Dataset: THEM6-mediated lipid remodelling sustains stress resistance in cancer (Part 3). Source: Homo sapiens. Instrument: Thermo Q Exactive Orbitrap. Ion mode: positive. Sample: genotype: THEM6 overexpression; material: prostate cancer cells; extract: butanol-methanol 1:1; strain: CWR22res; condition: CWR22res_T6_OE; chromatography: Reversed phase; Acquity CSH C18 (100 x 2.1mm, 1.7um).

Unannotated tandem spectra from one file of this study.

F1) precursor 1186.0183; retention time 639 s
123.926=61, 247.815=52, 250.084=48, 301.837=54, 336.368=50, 509.480=59, 544.901=63, 564.352=60, 571.918=58, 591.494=384, 617.414=65, 617.510=999, 936.973=72

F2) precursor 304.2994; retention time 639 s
58.708=55, 61.125=58, 83.820=55, 91.054=78, 91.295=132, 94.158=71, 111.117=299, 147.789=68, 291.639=76, 304.298=999

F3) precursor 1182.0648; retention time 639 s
89.046=62, 90.913=58, 313.272=999, 314.277=482, 339.288=559, 340.292=268, 401.353=78, 551.501=220, 552.505=165, 577.516=349, 578.522=389, 641.149=73, 881.206=82

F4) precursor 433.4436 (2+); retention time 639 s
62.175=17, 70.284=15, 71.086=15, 72.131=14, 85.101=15, 97.926=17, 133.609=19, 256.265=20, 268.300=106, 287.304=23, 296.809=38, 297.310=24, 312.287=128, 313.289=19, 314.328=107, 314.831=53, 333.816=19, 341.351=110, 424.437=47, 424.933=25, 433.442=999, 556.039=19, 575.155=20, 717.871=20, 860.639=20

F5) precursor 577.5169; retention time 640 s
92.078=151, 109.102=154, 163.857=150, 228.055=154, 384.971=158, 408.398=190, 429.279=169, 577.520=999

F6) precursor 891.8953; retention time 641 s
194.992=39, 236.857=37, 268.301=43, 341.352=999, 415.329=34, 494.568=35, 605.596=685, 891.894=528

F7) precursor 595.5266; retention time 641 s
158.129=224, 216.773=251, 240.291=282, 313.272=999, 339.288=507, 356.888=320, 483.239=275, 577.514=543

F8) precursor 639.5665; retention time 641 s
110.880=224, 339.287=784, 340.291=783, 604.534=999

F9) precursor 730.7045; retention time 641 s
62.052=32, 83.085=32, 95.085=54, 97.101=41, 111.117=38, 126.157=34, 240.925=58, 268.299=60, 303.686=42, 311.257=40, 314.828=47, 338.304=90, 338.900=40, 339.288=999, 392.290=203, 398.922=40, 433.445=171, 433.944=51, 446.451=653, 446.951=219, 520.701=40, 547.615=58, 589.551=65

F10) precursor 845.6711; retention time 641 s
184.073=999, 184.803=100, 185.076=163, 186.077=155, 236.978=104, 342.682=104, 349.039=86, 499.165=99, 776.161=131, 803.755=104

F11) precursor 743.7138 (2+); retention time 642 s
102.847=37, 184.073=70, 209.614=35, 240.299=34, 268.299=59, 316.988=40, 338.305=63, 339.289=110, 367.320=76, 406.307=52, 446.450=678, 446.952=999, 447.453=194, 671.255=42, 1128.538=43, 1133.595=50

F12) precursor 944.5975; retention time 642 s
97.871=91, 151.886=97, 322.678=111, 399.059=99, 404.811=117, 555.836=107, 594.610=113, 597.658=105, 661.613=999, 685.425=126, 875.162=123

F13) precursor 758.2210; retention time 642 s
72.029=199, 115.116=204, 239.095=242, 266.141=196, 274.799=236, 281.051=243, 299.061=999, 359.025=419, 415.034=417, 573.000=259

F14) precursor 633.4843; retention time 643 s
51.998=668, 207.052=846, 410.898=999, 480.490=807

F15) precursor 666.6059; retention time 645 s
51.925=531, 146.962=600, 327.987=852, 328.991=748, 551.491=999, 607.152=779

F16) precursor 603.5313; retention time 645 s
66.934=486, 104.983=518, 138.972=596, 264.238=706, 266.002=568, 377.113=563, 413.336=623, 427.754=747, 603.528=999

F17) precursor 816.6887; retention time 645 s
184.073=999

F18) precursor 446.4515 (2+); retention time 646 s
69.070=11, 83.085=17, 95.085=10, 97.101=14, 111.611=10, 111.737=9, 192.701=12, 268.299=101, 269.302=13, 283.802=13, 287.305=12, 296.810=54, 297.310=15, 305.814=12, 314.329=60, 314.828=16, 338.303=128, 339.306=22, 341.351=114, 341.391=9, 342.356=15, 415.926=11, 437.446=63, 437.942=67, 438.438=33, 446.450=999, 554.594=25, 555.599=11

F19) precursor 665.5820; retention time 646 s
59.959=654, 85.059=678, 253.055=769, 262.064=913, 390.246=894, 441.321=999, 502.590=785, 580.227=826, 593.964=897

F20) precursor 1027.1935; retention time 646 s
149.045=779, 226.079=808, 255.939=779, 433.661=771, 726.210=999, 897.535=923

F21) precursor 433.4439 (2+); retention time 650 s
74.699=28, 104.317=36, 146.984=38, 268.300=93, 270.723=45, 312.289=156, 314.329=60, 335.126=42, 341.351=144, 424.438=55, 424.931=88, 430.119=39, 433.443=999, 487.233=43

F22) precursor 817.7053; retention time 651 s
86.096=23, 184.073=999, 185.076=156, 186.077=40, 415.839=23

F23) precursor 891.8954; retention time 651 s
77.979=68, 140.120=77, 244.914=76, 246.203=95, 266.841=100, 341.352=999, 605.595=705, 613.837=104, 768.669=100, 800.417=104, 891.901=455

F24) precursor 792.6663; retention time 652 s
185.075=591, 264.268=999, 704.032=753, 728.591=604, 735.614=527, 770.619=660, 773.780=579

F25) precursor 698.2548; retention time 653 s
56.061=313, 59.941=245, 63.918=231, 88.935=306, 239.095=999, 259.970=335, 263.709=373, 295.103=926, 328.121=280, 462.376=343

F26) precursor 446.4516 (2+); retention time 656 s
81.070=10, 83.085=13, 95.085=17, 97.101=13, 111.611=16, 192.701=10, 265.251=9, 268.298=103, 269.301=14, 283.803=14, 284.304=11, 287.305=19, 288.296=16, 296.810=64, 305.814=16, 314.329=57, 314.830=34, 338.304=140, 339.307=10, 341.352=118, 342.355=14, 416.426=11, 437.446=56, 437.944=63, 438.439=15, 446.450=999, 554.595=23, 873.944=9

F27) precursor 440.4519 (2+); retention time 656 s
63.282=92, 68.618=89, 73.075=94, 91.295=154, 103.214=89, 136.957=116, 268.299=137, 306.042=104, 325.889=93, 326.304=147, 341.353=109, 382.865=112, 431.936=115, 440.451=999, 811.865=114

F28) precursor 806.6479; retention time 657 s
83.941=437, 89.051=408, 95.079=471, 120.966=999, 218.942=974, 332.071=590, 379.220=531, 677.489=631

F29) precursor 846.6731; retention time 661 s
63.900=71, 184.073=999, 408.007=79, 432.516=84, 516.696=88, 661.606=376

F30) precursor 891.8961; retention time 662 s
341.351=999, 364.086=223, 522.869=195, 605.594=350

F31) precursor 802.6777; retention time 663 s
184.073=999, 185.076=41, 802.666=53

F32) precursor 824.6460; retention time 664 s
146.981=314, 392.944=161, 484.539=144, 765.577=999, 824.644=622

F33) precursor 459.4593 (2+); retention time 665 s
65.870=106, 79.060=112, 85.975=113, 90.117=110, 91.293=160, 168.881=117, 220.218=120, 262.906=250, 268.297=171, 459.458=999, 705.037=164, 769.271=143, 906.246=139

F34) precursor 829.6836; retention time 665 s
184.073=999, 185.076=99, 269.771=34, 372.250=35, 829.683=75

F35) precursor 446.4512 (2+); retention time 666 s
63.163=23, 83.661=28, 91.065=30, 246.683=30, 268.299=153, 296.810=55, 314.328=67, 314.830=58, 338.304=163, 341.351=130, 437.446=53, 437.938=64, 438.439=44, 446.450=999, 462.120=35, 781.181=39

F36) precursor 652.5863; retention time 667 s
339.288=989, 353.303=732, 427.952=324, 523.856=285, 524.684=378, 617.541=999

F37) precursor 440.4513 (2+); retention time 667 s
61.450=71, 73.041=88, 73.346=76, 86.930=108, 97.215=88, 109.198=103, 126.749=109, 134.661=92, 199.438=95, 255.640=94, 341.351=108, 440.450=999, 807.878=122

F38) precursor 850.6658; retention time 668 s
184.073=999, 240.830=234, 262.906=963, 280.963=264, 303.927=271, 360.883=478, 791.588=569

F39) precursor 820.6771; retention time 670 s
64.090=87, 81.079=102, 106.124=96, 184.073=999, 322.973=127, 820.667=263

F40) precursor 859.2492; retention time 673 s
84.056=719, 85.904=687, 106.958=664, 115.084=645, 612.695=772, 658.180=878, 702.899=999

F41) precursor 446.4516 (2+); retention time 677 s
74.077=65, 78.071=71, 105.583=72, 166.294=88, 226.336=102, 268.298=199, 269.382=83, 281.046=84, 300.263=73, 338.306=147, 341.351=143, 437.942=158, 446.451=999, 718.802=84

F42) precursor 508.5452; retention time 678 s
55.918=15, 62.968=16, 288.826=22, 361.912=27, 392.405=24, 508.544=999

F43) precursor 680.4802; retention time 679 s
55.044=162, 80.088=190, 109.147=209, 130.103=182, 160.825=225, 271.323=224, 387.978=218, 551.325=880, 607.386=999, 663.453=984

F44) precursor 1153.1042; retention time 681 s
81.070=38, 95.085=47, 96.106=36, 104.965=40, 114.982=35, 124.843=37, 138.901=39, 262.111=41, 313.273=999, 358.850=44, 537.524=203, 563.539=379, 656.482=49, 663.472=45, 752.670=43, 837.674=48

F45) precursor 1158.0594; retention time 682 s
82.956=34, 85.943=36, 138.816=42, 222.202=39, 412.912=46, 462.964=48, 537.716=43, 577.514=448, 603.529=999, 982.848=50

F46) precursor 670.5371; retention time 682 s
53.919=53, 57.070=70, 244.062=82, 313.273=999, 537.525=527

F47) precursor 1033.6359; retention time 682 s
207.186=111, 265.123=104, 343.671=111, 425.487=120, 620.594=109, 778.599=358, 837.680=999, 1018.224=141

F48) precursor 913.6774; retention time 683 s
184.073=999, 304.917=65, 410.204=56, 435.950=76, 548.422=59, 815.693=90

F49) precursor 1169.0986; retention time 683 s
313.272=959, 341.303=523, 388.791=150, 471.010=155, 537.524=240, 579.531=999, 768.459=163

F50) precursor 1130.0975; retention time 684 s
120.143=358, 313.274=647, 314.276=999, 315.280=545, 334.186=324, 433.030=351, 539.526=774, 575.331=364, 906.247=367

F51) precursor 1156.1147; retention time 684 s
224.960=622, 313.273=626, 314.274=999, 394.947=590, 464.743=521, 539.529=491
